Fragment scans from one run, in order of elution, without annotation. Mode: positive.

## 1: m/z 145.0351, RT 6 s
strong (>30%): 122.019
medium (5-30%): 84.960 97.008 102.970 121.966

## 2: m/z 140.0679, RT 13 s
strong (>30%): 74.097 100.024 140.068
medium (5-30%): 56.965 114.089 116.966 116.972 118.035
weak (<5%): 57.935 58.066 67.935 75.100 80.945 82.014 84.960 97.991 98.975 116.002 116.984 134.012 134.997

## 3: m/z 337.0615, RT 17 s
strong (>30%): 337.061
medium (5-30%): 132.003 138.052 146.019 175.045 178.008 203.077 204.024 217.056 233.051 247.066 279.056
weak (<5%): 62.982 72.081 80.948 82.945 160.034 164.029 182.042 189.061 216.890 221.052 221.087 235.066 261.046 265.063 280.058 293.072

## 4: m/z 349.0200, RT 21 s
strong (>30%): 112.099 233.043 305.028 349.017
medium (5-30%): 99.091 104.927 117.980 131.996 140.996 159.007 161.969 169.027 175.003 187.001 189.017 202.997 207.975 219.028 225.055 231.999 243.066 259.022 261.037 263.017 287.054 305.061 331.044 341.770

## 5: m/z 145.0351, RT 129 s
strong (>30%): 122.019
medium (5-30%): 84.960 97.008 121.966
weak (<5%): 102.970

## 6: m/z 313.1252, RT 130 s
strong (>30%): 248.899 313.126
medium (5-30%): 84.960 87.876 192.911 237.913 266.911

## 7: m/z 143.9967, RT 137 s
strong (>30%): 84.960 120.024 122.019
medium (5-30%): 97.008 102.970 120.981 121.966
weak (<5%): 78.997 102.013

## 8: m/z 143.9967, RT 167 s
strong (>30%): 84.960 97.008 120.024 122.019
medium (5-30%): 102.970 120.981 121.966
weak (<5%): 78.997 102.013

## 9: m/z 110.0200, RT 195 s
strong (>30%): 87.004
medium (5-30%): 67.054 96.009
weak (<5%): 55.055 77.999 81.070 88.004 90.948

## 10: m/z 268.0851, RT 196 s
strong (>30%): 227.059 245.069 263.080
medium (5-30%): 60.026 68.004 86.874 134.145

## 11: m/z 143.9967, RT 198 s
strong (>30%): 84.960 97.008 120.024 122.019
medium (5-30%): 60.958 102.970 120.981 121.966
weak (<5%): 62.929 78.997 79.018 102.013

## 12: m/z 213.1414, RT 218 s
strong (>30%): 131.930 149.940 213.142
medium (5-30%): 88.076 90.903 129.048 141.001 145.043 173.001 195.131
weak (<5%): 131.974 164.081 197.110 203.070

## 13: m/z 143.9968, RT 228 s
strong (>30%): 84.960 120.024 122.019
medium (5-30%): 60.958 79.018 88.023 97.008 102.970 121.966
weak (<5%): 78.997 102.013 120.981

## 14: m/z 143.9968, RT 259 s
strong (>30%): 84.960 120.024 122.019
medium (5-30%): 60.958 79.018 88.023 97.008 102.970 120.981 121.966
weak (<5%): 56.965 78.997

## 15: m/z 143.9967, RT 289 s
strong (>30%): 84.960 121.966 122.019
medium (5-30%): 60.958 62.929 79.018 88.023 97.008 102.970 103.955 120.024 120.981
weak (<5%): 120.965 134.012

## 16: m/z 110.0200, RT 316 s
strong (>30%): 87.004
medium (5-30%): 96.009
weak (<5%): 67.054 72.937 77.999 86.006 90.948

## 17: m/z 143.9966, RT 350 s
strong (>30%): 79.018 84.960 88.023 121.966 122.019
medium (5-30%): 60.958 62.929 97.007 102.970 120.024 120.965 120.981
weak (<5%): 56.965 70.013 78.997 103.956

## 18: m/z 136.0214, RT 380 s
strong (>30%): 136.021
weak (<5%): 67.054 70.942 79.054 81.070 88.952 91.054 93.070 94.900 95.085 107.049 107.085 111.968

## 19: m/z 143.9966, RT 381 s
strong (>30%): 79.018 88.023 121.966 122.019
medium (5-30%): 56.965 60.958 62.929 70.013 84.960 97.008 102.970 103.956 120.023 120.965
weak (<5%): 90.019 120.980

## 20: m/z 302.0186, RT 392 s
strong (>30%): 112.099 256.883
medium (5-30%): 70.065 72.937 84.960 116.951 144.880 260.300 302.020

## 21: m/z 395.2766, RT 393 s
strong (>30%): 395.276
medium (5-30%): 157.191 267.329
weak (<5%): 53.048

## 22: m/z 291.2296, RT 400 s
strong (>30%): 291.230
medium (5-30%): 67.054 80.948 81.070 93.070 95.085 107.085 121.101 164.982 229.238

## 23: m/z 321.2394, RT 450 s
strong (>30%): 321.240
medium (5-30%): 227.135 274.854
weak (<5%): 54.050 60.912

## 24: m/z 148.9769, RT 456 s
strong (>30%): 121.028
medium (5-30%): 71.980 78.075 80.948 88.891 93.070 97.919 129.141

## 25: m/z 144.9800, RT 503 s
strong (>30%): 121.966
medium (5-30%): 62.929 103.955
weak (<5%): 144.982

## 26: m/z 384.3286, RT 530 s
strong (>30%): 384.329
medium (5-30%): 53.919 58.983 80.948 92.053 103.962 219.868

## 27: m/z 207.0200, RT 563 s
strong (>30%): 115.964 133.975
medium (5-30%): 116.972 184.002
weak (<5%): 138.980 156.991 165.990

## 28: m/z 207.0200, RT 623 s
strong (>30%): 115.964 133.975
medium (5-30%): 116.972 165.991 184.002
weak (<5%): 156.990

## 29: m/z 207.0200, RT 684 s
strong (>30%): 115.964 133.974
medium (5-30%): 116.972 184.001
weak (<5%): 156.990 165.991

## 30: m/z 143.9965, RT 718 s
strong (>30%): 79.018 84.960 88.023 121.966 122.019
medium (5-30%): 56.965 60.958 62.929 70.013 97.007 102.970 103.955 120.024 120.965 120.981
weak (<5%): 61.928 97.028 116.972 118.967 119.967

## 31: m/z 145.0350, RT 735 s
strong (>30%): 121.966 122.019
medium (5-30%): 62.929 84.960 97.008
weak (<5%): 78.997 103.955

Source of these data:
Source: Homo sapiens
Acquired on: Q Exactive
Run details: sampling clock time: 8:05; time: Visit2; extract: methanol-water (4:1); material: blood plasma; clinical group: healthy baseline; method: C18 positive mode Q Exactive
Project: ONR Primary - Human-Plasma
